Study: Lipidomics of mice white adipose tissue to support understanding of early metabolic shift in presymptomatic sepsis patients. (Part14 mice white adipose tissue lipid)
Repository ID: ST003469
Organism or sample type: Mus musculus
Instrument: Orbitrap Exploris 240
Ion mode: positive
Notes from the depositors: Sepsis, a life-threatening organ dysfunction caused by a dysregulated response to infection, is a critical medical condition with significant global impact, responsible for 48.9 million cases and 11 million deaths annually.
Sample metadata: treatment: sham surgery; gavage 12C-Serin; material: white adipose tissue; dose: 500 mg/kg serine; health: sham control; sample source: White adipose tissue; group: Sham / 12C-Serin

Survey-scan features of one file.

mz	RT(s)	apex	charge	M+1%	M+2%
658.510	79	2.6e5	1	37	-
460.297	79	2.0e5	-	-	-
261.221	79	2.0e5	-	-	-
387.208	79	1.6e5	-	-	-
375.251	79	1.3e5	-	-	-
298.347	80	1.2e6	1	22	-
363.311	80	3.7e5	1	25	-
291.232	80	3.4e5	1	19	-
644.494	80	2.9e5	-	-	-
380.337	80	2.6e5	1	22	-
365.209	80	2.1e5	1	21	-
261.146	80	1.5e5	-	-	-
331.224	81	1.4e6	1	22	-
692.582	81	7.2e5	1	48	11
377.230	81	5.8e5	1	27	-
400.342	81	4.8e5	1	29	-
641.475	81	4.3e5	1	45	14
347.198	81	3.6e5	1	20	-
614.484	81	3.2e5	-	-	-
326.269	81	2.7e5	1	18	-
505.268	81	2.1e5	-	-	-
393.204	81	2.0e5	1	26	-
664.552	81	1.8e5	-	-	-
349.235	81	1.7e5	-	-	-
240.104	81	1.7e5	-	-	-
390.207	81	1.5e5	-	-	-
258.097	81	1.4e5	-	-	-
570.458	81	4.0e5	1	33	-
600.468	81	3.5e5	1	33	-
466.142	81	1.4e5	-	-	-
367.201	81	1.3e5	-	-	-
311.294	82	1.5e5	-	-	-
556.442	83	4.2e5	1	35	-
319.284	83	2.2e5	1	23	-
240.104	83	1.4e5	-	-	-
317.247	83	1.2e5	-	-	-
382.331	83	6.1e5	1	29	-
354.300	83	5.6e5	1	24	-
368.316	83	2.5e5	-	-	-
286.310	83	1.4e5	-	-	-
526.431	84	4.0e5	-	-	-
449.079	84	3.2e5	-	-	-
251.047	84	2.3e5	-	-	-
431.068	84	2.1e5	-	-	-
270.316	85	9.8e5	1	21	-
219.174	85	7.7e5	-	-	-
512.416	85	5.6e5	1	36	-
402.358	85	3.6e5	-	-	-
551.382	85	3.0e5	-	-	-
250.038	85	2.8e5	-	-	-
521.328	85	1.7e5	-	-	-
428.337	85	1.7e5	-	-	-
925.271	85	1.2e5	-	-	-
429.089	86	1.3e6	1	37	23
528.392	86	1.2e6	-	-	-
494.173	86	1.1e6	1	38	21
227.022	86	1.0e6	-	-	-
248.059	86	8.0e5	-	-	-
482.405	86	6.0e5	1	29	-
449.115	86	5.5e5	-	-	-
207.033	86	5.5e5	-	-	-
227.040	86	5.1e5	-	-	-
226.042	86	4.6e5	-	-	-
522.356	86	4.5e5	1	42	-
341.109	86	3.8e5	-	-	-
322.078	86	3.4e5	-	-	-
283.030	86	3.3e5	-	-	-
552.196	86	3.2e5	-	-	-
375.096	86	3.2e5	-	-	-
623.064	86	2.9e5	-	-	-
227.450	86	2.5e5	-	-	-
516.042	86	2.3e5	-	-	-
229.001	86	2.3e5	-	-	-
462.146	86	2.3e5	-	-	-
354.285	86	2.1e5	-	-	-
241.074	86	2.1e5	-	-	-
240.104	86	1.9e5	-	-	-
239.096	86	1.8e5	-	-	-
558.421	86	1.6e5	-	-	-
851.252	86	1.4e5	-	-	-
468.389	87	7.6e5	1	33	-
203.086	87	6.1e5	-	-	-
512.184	87	5.0e5	-	-	-
394.353	87	2.1e5	-	-	-
524.165	87	1.9e5	-	-	-
618.380	87	1.8e5	-	-	-
239.149	87	1.8e5	-	-	-
242.121	87	1.7e5	-	-	-
674.172	87	1.4e5	-	-	-
660.489	87	1.3e5	-	-	-
576.332	87	5.3e5	1	57	-
590.348	87	3.0e5	-	-	-
697.247	87	1.5e5	-	-	-
399.311	88	6.1e5	1	30	-
462.379	88	4.0e5	-	-	-
357.300	88	4.0e5	-	-	-
439.303	88	2.5e5	-	-	-
384.311	88	2.3e5	-	-	-
417.321	88	2.0e5	-	-	-
527.435	88	1.2e5	-	-	-
636.424	88	4.4e5	1	34	-
438.379	88	4.2e5	-	-	-
490.411	88	2.4e5	-	-	-
339.289	88	1.9e5	-	-	-
265.253	88	1.3e5	-	-	-
424.363	89	6.6e5	1	29	-
407.337	89	1.6e5	-	-	-
487.352	90	1.1e6	1	21	-
335.256	90	2.4e5	-	-	-
295.263	90	3.2e5	1	21	-
263.237	90	2.1e5	-	-	-
274.274	90	1.2e5	-	-	-
363.310	91	4.9e5	1	20	-
387.205	91	3.1e5	1	20	-
431.068	91	3.0e5	1	31	-
464.358	91	2.6e5	1	28	-
377.326	91	2.0e5	-	-	-
287.158	91	1.7e5	-	-	-
436.399	91	1.5e5	-	-	-
324.290	92	4.8e5	1	19	-
523.097	92	4.5e5	1	42	32
686.574	92	4.4e5	1	45	-
311.258	92	4.4e5	1	23	-
540.124	92	3.6e5	1	53	37
380.337	92	3.5e5	1	25	-
279.232	92	2.0e5	-	-	-
352.321	92	1.5e5	1	27	-
314.305	92	1.3e5	-	-	-
237.127	92	1.2e5	-	-	-
472.324	92	1.2e5	-	-	-
240.104	92	1.2e5	-	-	-
412.379	93	9.7e5	1	26	-
319.284	94	4.4e5	1	18	-
333.300	94	2.1e5	1	26	-
224.128	95	9.1e5	-	-	-
710.395	96	1.3e6	1	42	12
637.305	96	7.6e5	1	34	9
682.363	96	6.0e5	1	46	10
696.380	96	2.3e5	1	51	-
333.240	97	1.3e5	-	-	-
438.395	100	1.4e5	1	33	-
220.183	100	1.2e5	-	-	-
532.421	101	6.0e5	1	35	5
441.321	101	5.1e5	1	30	-
504.389	101	4.5e5	1	34	-
381.300	101	4.5e5	1	20	-
476.358	101	3.7e5	1	33	-
481.314	101	3.2e5	1	28	-
219.174	101	2.6e5	-	-	-
459.332	101	2.0e5	1	25	-
518.405	101	1.9e5	1	35	-
354.337	103	1.7e5	1	23	-
505.087	104	2.0e5	1	37	28
523.097	104	1.8e5	1	45	30
540.124	104	1.3e5	-	-	-
650.439	105	1.4e5	1	40	-
462.313	106	4.8e5	1	30	-
434.282	106	1.7e5	1	31	-
389.224	106	1.6e5	-	-	-
488.301	108	5.4e5	-	-	-
900.800	108	4.0e5	1	62	-
415.212	108	3.8e5	-	-	-
872.770	108	3.6e5	1	63	-
898.785	108	3.5e5	1	72	-
874.785	108	3.4e5	1	70	-
902.815	108	3.1e5	-	-	-
760.581	108	2.9e5	1	36	-
636.556	108	1.9e5	1	49	-
634.541	108	1.7e5	-	-	-
407.256	108	1.6e5	-	-	-
379.014	108	1.6e5	-	-	-
460.270	108	1.4e5	-	-	-
221.111	108	1.3e5	-	-	-
848.769	108	1.2e5	-	-	-
464.410	108	8.3e5	1	28	6
312.362	110	1.8e5	-	-	-
716.552	110	1.3e5	1	39	-
300.290	111	9.3e5	1	18	-
426.394	112	1.3e5	-	-	-
672.526	112	1.6e5	1	39	-
392.201	112	1.5e5	1	24	-
523.097	113	5.5e5	1	54	31
236.168	113	1.3e5	-	-	-
448.415	114	1.9e5	1	37	-
808.569	114	1.5e5	1	48	-
540.161	114	1.5e5	1	42	38
760.463	114	1.3e5	-	-	-
628.499	115	2.3e5	1	31	-
450.379	116	2.1e5	1	21	-
369.384	116	2.1e5	1	23	-
387.311	116	4.5e5	1	22	-
427.303	116	3.9e5	1	23	-
313.274	116	1.4e5	-	-	-
422.348	116	1.2e5	-	-	-
584.473	118	2.6e5	1	35	-
314.342	118	1.8e5	-	-	-
326.305	119	7.5e5	-	-	-
505.087	119	1.9e5	-	-	-
286.229	120	7.6e5	-	-	-
255.211	120	5.4e5	-	-	-
269.226	120	4.7e5	-	-	-
446.120	121	1.4e6	-	-	-
224.063	121	1.2e6	-	-	-
227.022	121	7.9e5	-	-	-
285.010	121	5.3e5	-	-	-
300.145	121	5.0e5	-	-	-
540.447	121	4.8e5	-	-	-
536.166	121	4.4e5	-	-	-
268.978	121	4.3e5	-	-	-
282.905	121	3.7e5	-	-	-
227.450	121	3.6e5	-	-	-
703.215	121	3.2e5	-	-	-
267.000	121	3.2e5	-	-	-
281.052	122	8.8e5	-	-	-
447.118	122	8.5e5	-	-	-
225.061	122	8.3e5	-	-	-
248.059	122	6.9e5	-	-	-
503.108	122	6.6e5	-	-	-
581.188	122	6.4e5	-	-	-
429.088	122	5.6e5	-	-	-
598.185	122	4.6e5	-	-	-
250.038	122	3.4e5	-	-	-
282.052	122	2.6e5	-	-	-
626.215	122	5.2e5	1	43	-
203.086	123	1.1e6	-	-	-
523.324	124	1.2e6	1	43	-
496.421	124	5.2e5	-	-	-
539.297	124	4.9e5	-	-	-
501.342	124	3.4e5	-	-	-
560.416	124	7.0e5	1	47	-
482.405	125	2.4e5	-	-	-
321.242	126	3.1e5	-	-	-
270.316	126	3.3e5	-	-	-
523.097	126	1.9e5	1	42	29
422.399	127	2.1e5	1	44	-
452.395	128	3.0e5	1	30	-
282.279	128	1.4e5	-	-	-
728.626	130	4.3e5	-	-	-
727.597	130	2.8e5	-	-	-
567.176	130	1.9e5	-	-	-
760.464	130	1.3e5	-	-	-
704.585	130	6.2e5	1	39	15
820.408	130	2.0e5	-	-	-
875.472	130	1.8e5	-	-	-
545.195	130	1.6e5	-	-	-
509.344	130	1.2e5	-	-	-
401.247	131	3.2e5	1	30	-
515.161	131	2.5e5	-	-	-
874.784	131	2.0e5	1	60	-
900.801	131	1.9e5	1	70	-
834.402	131	1.8e5	-	-	-
430.200	131	1.7e5	-	-	-
815.478	131	1.6e5	-	-	-
898.786	131	1.4e5	1	76	-
391.342	131	1.4e5	-	-	-
819.458	131	1.4e5	-	-	-
876.799	131	1.3e5	-	-	-
600.468	131	1.2e5	-	-	-
331.284	132	1.4e6	1	23	-
735.485	132	1.3e6	1	31	30
683.544	132	1.2e6	1	32	-
685.521	132	1.1e6	1	31	8
762.504	132	9.8e5	1	41	-
1037.772	132	8.0e5	1	58	19
712.515	132	6.8e5	-	-	-
706.507	132	6.7e5	-	-	-
797.475	132	6.5e5	1	43	15
680.535	132	6.0e5	2	92	-
798.425	132	5.7e5	1	56	17
399.259	132	5.7e5	1	37	-
729.536	132	4.5e5	1	66	27
371.240	132	4.4e5	1	22	-
685.030	132	4.4e5	-	-	-
425.222	132	4.4e5	1	29	-
769.471	132	4.4e5	1	47	-
369.240	132	3.7e5	-	-	-
729.486	132	3.6e5	1	46	-
651.537	132	3.1e5	1	63	-
669.548	132	3.1e5	1	36	-
736.453	132	3.1e5	-	-	-
432.227	132	2.9e5	1	20	-
712.590	132	2.4e5	-	-	-
1036.776	132	2.0e5	-	-	-
891.103	132	1.9e5	2	79	-
408.368	132	1.8e5	-	-	-
350.255	132	1.7e5	-	-	-
654.332	132	1.6e5	1	50	-
748.487	132	1.6e5	2	114	-
688.525	132	1.6e5	2	87	-
953.734	132	1.5e5	-	-	-
872.769	132	1.5e5	1	61	-
413.324	132	1.4e5	-	-	-
456.263	132	1.3e5	-	-	-
499.189	132	3.9e5	-	-	-
709.540	132	2.9e5	-	-	-
813.500	132	2.6e5	1	44	-
348.311	132	2.4e5	-	-	-
447.099	132	2.1e5	-	-	-
331.248	132	2.0e5	-	-	-
703.588	132	1.8e5	-	-	-
914.133	132	1.8e5	-	-	-
239.237	132	1.7e5	-	-	-
431.209	132	1.6e5	-	-	-
1083.694	132	1.5e5	-	-	-
342.337	132	1.3e5	-	-	-
712.478	132	1.2e5	-	-	-
433.210	132	1.2e5	-	-	-
236.168	133	2.5e5	-	-	-
636.556	133	1.5e5	-	-	-
473.196	133	1.4e5	-	-	-
533.280	133	3.9e5	1	39	-
638.420	133	1.7e5	-	-	-
1360.070	133	1.6e5	-	-	-
791.454	133	1.5e5	-	-	-
690.471	133	1.5e5	-	-	-
424.363	133	1.5e5	-	-	-
437.219	133	1.4e5	-	-	-
483.226	134	6.5e5	1	21	-
614.143	134	2.1e5	1	51	-
776.232	134	1.8e5	-	-	-
210.110	134	1.6e5	-	-	-
228.196	135	1.3e6	1	19	-
408.308	135	1.0e6	1	27	-
728.624	135	3.9e5	1	64	-
476.216	135	3.4e5	1	49	-
713.611	135	3.1e5	-	-	-
541.125	135	2.6e5	-	-	-
211.169	135	2.1e5	-	-	-
582.457	135	1.7e5	-	-	-
375.096	135	1.6e5	-	-	-
467.199	135	1.5e5	-	-	-
344.228	135	1.4e5	-	-	-
597.116	135	1.2e5	-	-	-
266.173	135	1.2e5	-	-	-
431.384	135	1.4e6	1	30	-
459.416	135	1.2e6	1	31	-
778.673	135	4.2e5	1	47	-
250.178	135	4.1e5	-	-	-
741.639	135	3.5e5	-	-	-
448.185	135	3.4e5	1	35	-
424.283	135	3.3e5	-	-	-
505.086	135	3.0e5	1	51	-
226.180	135	2.6e5	-	-	-
526.432	135	2.1e5	-	-	-
227.212	135	1.9e5	-	-	-
312.362	135	1.7e5	-	-	-
210.185	135	1.6e5	-	-	-
514.154	135	1.5e5	-	-	-
244.191	135	1.4e5	-	-	-
347.315	135	1.4e5	-	-	-
396.332	135	1.3e5	-	-	-
364.342	135	1.3e5	-	-	-
452.183	135	1.3e5	-	-	-
587.366	135	1.2e5	-	-	-
354.285	135	1.2e5	-	-	-
445.400	136	6.6e5	1	22	-
209.154	136	2.4e5	-	-	-
484.417	136	2.1e5	-	-	-
314.342	136	2.1e5	-	-	-
542.122	136	1.9e5	-	-	-
432.280	136	1.5e5	-	-	-
521.326	136	1.3e5	2	64	-
690.141	137	3.3e5	1	52	49
203.086	137	3.0e5	-	-	-
718.173	137	1.2e5	-	-	-
520.333	137	1.2e5	-	-	-
540.124	137	4.8e5	-	-	-
568.156	137	1.8e5	1	56	-
658.510	137	1.2e5	-	-	-
523.097	138	3.6e5	1	46	37
538.431	138	1.5e5	-	-	-
532.355	139	1.4e5	1	30	-
726.279	141	1.4e5	-	-	-
463.130	143	2.3e5	-	-	-
480.157	143	1.4e5	1	41	-
519.139	143	3.8e5	1	53	34
704.190	143	1.6e5	1	71	56
505.350	143	1.3e5	-	-	-
466.426	144	9.1e5	1	31	-
331.248	144	2.4e5	-	-	-
707.504	144	1.7e5	1	55	-
713.512	144	1.6e5	-	-	-
342.162	144	1.6e5	-	-	-
500.395	144	1.5e5	-	-	-
754.406	144	1.3e5	-	-	-
988.641	144	1.2e5	1	92	-
394.217	145	1.3e6	1	25	3
449.152	145	9.6e5	1	24	-
683.388	145	8.9e5	1	40	17
214.918	145	8.5e5	-	-	-
943.715	145	8.2e5	1	58	19
371.240	145	7.0e5	1	22	-
984.609	145	6.9e5	1	72	27
764.426	145	6.3e5	1	47	-
210.110	145	6.0e5	-	-	-
387.182	145	5.5e5	1	18	-
319.194	145	5.1e5	1	20	-
337.167	145	5.1e5	1	18	36
750.374	145	4.9e5	-	-	-
751.375	145	4.7e5	1	28	-
